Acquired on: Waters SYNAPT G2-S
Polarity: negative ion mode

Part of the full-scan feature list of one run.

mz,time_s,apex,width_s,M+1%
510.105,386,2.1e6,10,-
416.186,386,1.8e6,8,-
330.101,386,7.3e5,12,-
889.210,386,6.3e5,8,-
199.097,386,5.8e5,8,-
553.097,386,5.5e5,15,-
222.076,388,5.0e6,10,-
491.153,388,2.7e6,12,-
244.118,388,2.5e6,8,-
501.069,388,1.8e6,19,-
551.171,388,1.5e6,12,-
369.063,388,1.1e6,19,-
495.215,388,8.7e5,25,-
320.118,388,8.1e5,17,-
317.108,388,6.3e5,18,-
421.055,388,6.1e5,10,-
349.149,390,1.7e7,10,20
549.157,390,2.9e6,26,28
231.032,390,1.0e6,19,-
372.145,390,9.6e5,17,-
517.138,390,8.8e5,14,-
376.139,390,8.1e5,14,-
373.128,392,4.1e7,6,-
407.063,392,1.3e7,21,20
681.199,392,1.3e7,8,33
361.149,392,9.2e6,8,20
281.113,392,8.9e6,6,-
669.271,392,3.5e6,10,-
265.118,392,3.4e6,6,-
375.130,392,2.8e6,12,-
695.212,392,1.9e6,8,-
236.095,392,1.9e6,8,-
173.061,392,1.4e6,15,18
453.174,392,1.2e6,11,-
257.989,392,1.2e6,19,-
392.137,392,1.1e6,8,-
211.061,392,9.5e5,10,-
519.149,392,8.0e5,6,-
253.017,394,3.6e7,15,13
374.205,394,1.9e6,9,-
272.991,394,1.5e6,11,-
364.177,394,1.5e6,6,-
553.225,394,1.0e6,11,-
201.113,394,9.7e5,11,-
371.132,394,8.3e5,12,-
365.187,394,6.6e5,17,-
767.242,394,6.5e5,11,-
309.101,396,1.1e7,13,15
363.075,396,4.1e6,11,-
621.214,396,3.4e6,7,37
363.163,396,2.6e6,11,-
425.179,396,2.5e6,8,-
423.038,396,2.2e6,11,22
303.054,396,1.9e6,11,-
184.098,396,1.8e6,9,-
457.203,396,1.7e6,13,-
141.092,396,1.7e6,7,-
481.101,396,1.6e6,9,-
613.102,396,1.1e6,19,23
625.179,396,7.9e5,11,-
524.212,396,6.8e5,13,-
441.173,396,6.4e5,54,39
531.149,399,1.6e7,9,32
216.124,399,1.3e7,7,-
539.121,399,7.2e6,9,28
521.200,399,6.2e6,9,30
212.002,399,3.7e6,13,10
321.154,399,3.6e6,9,19
354.136,399,2.4e6,9,-
116.035,399,2.1e6,7,-
421.113,399,2.0e6,11,-
278.106,399,1.7e6,7,-
245.092,399,1.7e6,11,-
509.222,399,1.0e6,9,-
689.294,399,1.0e6,11,-
378.151,399,8.6e5,9,-
571.139,399,8.3e5,15,-
529.131,399,7.4e5,9,-
393.079,401,6.2e6,11,16
204.066,401,2.2e6,9,-
234.973,401,9.7e5,13,-
399.131,401,8.5e5,17,-
254.140,403,5.8e6,9,-
260.990,403,3.2e6,11,-
347.179,403,2.9e6,6,19
259.027,403,2.7e6,11,-
307.031,403,2.1e6,9,-
235.064,403,2.1e6,6,-
325.094,403,1.6e6,13,-
933.456,403,1.1e6,8,-
459.169,403,9.6e5,23,29
427.192,403,8.1e5,23,-
443.189,403,7.7e5,31,-
539.211,403,6.6e5,25,-
241.142,403,6.5e5,8,-
249.081,403,6.4e5,17,-
523.216,405,1.1e7,8,-
703.362,405,5.5e6,8,-
423.127,405,5.3e6,11,-
248.989,405,1.6e6,8,-
288.984,405,1.5e6,8,-
273.985,405,1.5e6,11,-
513.252,405,1.1e6,15,-
367.210,405,8.7e5,21,-
385.149,405,7.6e5,15,-
426.175,405,7.2e5,15,-
615.261,405,6.1e5,8,-
541.225,405,5.7e5,23,-
617.277,407,3.5e6,6,-
533.163,407,3.2e6,8,-
214.108,407,3.1e6,6,-
223.100,407,1.4e6,10,-
279.134,409,1.9e6,6,-
1035.015,409,1.1e6,12,-
269.139,409,7.2e5,14,-
307.133,409,6.9e5,12,-
503.152,409,6.8e5,8,-
507.221,411,1.1e7,10,28
439.159,411,3.3e6,6,22
1168.567,411,3.1e6,8,-
363.176,411,7.8e5,19,-
186.114,413,1.1e7,12,-
671.287,413,5.6e6,8,33
473.144,413,3.3e6,8,-
345.167,413,3.3e6,10,21
375.165,413,1.5e6,8,-
1164.638,413,1.5e6,12,-
162.162,413,9.7e5,12,-
607.157,413,7.5e5,6,-
256.155,415,1.6e6,15,-
407.171,415,1.1e6,11,-
387.166,415,1.1e6,10,-
236.090,415,7.0e5,8,-
523.216,417,1.2e7,9,28
525.231,417,4.1e6,13,25
511.251,417,3.6e6,32,27
453.175,417,3.1e6,7,-
456.157,417,2.4e6,11,26
155.108,417,1.9e6,9,-
497.267,417,1.5e6,11,-
445.207,417,1.4e6,9,-
235.064,417,1.3e6,13,-
381.099,417,1.2e6,11,-
389.178,417,9.3e5,21,-
327.108,419,9.2e6,11,15
435.075,419,4.8e6,9,21
333.169,419,2.5e6,7,-
419.225,419,2.4e6,13,-
437.059,419,1.6e6,13,21
563.266,419,1.5e6,13,32
260.095,419,9.1e5,9,-
339.076,422,1.6e7,17,13
505.207,422,1.3e7,9,26
687.283,422,3.6e6,9,34
501.071,422,1.3e6,17,24
262.111,422,1.3e6,11,-
354.137,422,1.1e6,19,-
527.246,422,1.0e6,55,-
201.113,424,2.2e7,9,11
261.044,424,1.1e7,13,10
198.114,424,6.7e6,15,-
455.191,424,5.1e6,9,-
431.223,424,2.3e6,15,-
290.999,424,1.5e6,15,13
279.158,424,1.4e6,9,-
373.098,424,1.4e6,11,-
295.085,424,8.6e5,13,-
325.038,426,1.8e7,15,15
247.028,426,1.7e7,15,10
401.215,426,4.3e6,8,-
167.071,426,1.2e6,13,-
287.108,426,1.1e6,8,-
451.194,426,9.9e5,11,-
421.060,426,9.0e5,15,-
417.205,426,8.1e5,44,-
489.207,426,5.6e5,9,-
347.186,428,9.5e7,6,21
507.222,428,2.9e7,8,29
407.065,428,1.6e7,10,18
415.196,428,1.0e7,14,-
324.001,428,3.5e6,14,-
341.122,428,3.3e6,6,-
513.264,428,1.5e6,30,36
497.191,428,8.9e5,13,-
231.032,428,8.6e5,10,-
371.133,428,6.2e5,14,-
217.018,430,7.8e6,12,8
498.276,430,3.7e6,10,-
667.257,430,3.6e6,8,-
200.129,430,2.7e6,8,-
757.291,430,2.6e6,8,-
653.275,430,1.3e6,15,-
361.158,430,6.9e5,23,-
599.104,430,6.0e5,28,-
673.304,432,9.3e6,8,34
449.181,432,4.8e6,8,23
249.081,432,4.4e6,10,-
395.078,432,3.7e6,8,19
319.139,432,3.5e6,10,-
251.095,432,2.8e6,8,-
